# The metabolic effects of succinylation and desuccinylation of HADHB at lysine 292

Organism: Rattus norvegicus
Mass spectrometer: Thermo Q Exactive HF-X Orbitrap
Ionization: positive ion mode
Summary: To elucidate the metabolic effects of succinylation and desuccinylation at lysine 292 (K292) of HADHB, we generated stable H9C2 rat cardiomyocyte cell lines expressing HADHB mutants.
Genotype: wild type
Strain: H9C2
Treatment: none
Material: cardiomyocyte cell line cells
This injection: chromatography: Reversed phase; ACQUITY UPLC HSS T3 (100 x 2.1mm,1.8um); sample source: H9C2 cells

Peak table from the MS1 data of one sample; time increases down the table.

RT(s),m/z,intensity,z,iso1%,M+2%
390,233.1525,5.0e6,-,-,-
390,284.2949,2.6e6,-,-,-
390,410.2663,2.2e6,-,-,-
390,161.0598,2.2e6,-,-,-
390,176.0831,2.2e6,-,-,-
390,461.3099,2.1e6,-,-,-
390,78.1760,1.9e6,-,-,-
390,785.6592,1.9e6,-,-,-
390,238.1886,1.6e6,-,-,-
390,338.2151,1.5e6,-,-,-
390,87.1744,1.3e6,-,-,-
391,219.1746,8.7e6,-,-,-
391,304.2994,8.1e6,1,24,-
391,395.2998,6.1e6,-,-,-
391,105.0425,5.8e6,-,-,-
391,728.5600,3.4e6,-,-,-
391,256.2636,2.8e6,-,-,-
391,190.1413,1.8e6,-,-,-
391,415.1853,1.8e6,-,-,-
391,101.0713,1.7e6,-,-,-
391,259.1669,1.7e6,-,-,-
391,812.6842,1.6e6,-,-,-
392,516.3021,3.9e6,-,-,-
392,255.0988,2.8e6,-,-,-
392,795.5988,2.8e6,-,-,-
392,175.0757,2.4e6,-,-,-
392,123.5780,2.3e6,-,-,-
392,115.0756,2.1e6,-,-,-
392,217.0865,1.8e6,-,-,-
392,119.0900,1.7e6,-,-,-
392,609.5236,1.5e6,-,-,-
392,293.2104,1.4e6,-,-,-
392,227.0913,1.3e6,-,-,-
392,703.6323,1.2e6,-,-,-
392,120.1020,2.7e6,-,-,-
392,749.5982,1.8e6,-,-,-
392,525.3041,1.4e6,-,-,-
392,144.0657,1.3e6,-,-,-
392,93.0703,1.2e6,-,-,-
393,701.5610,9.4e6,-,-,-
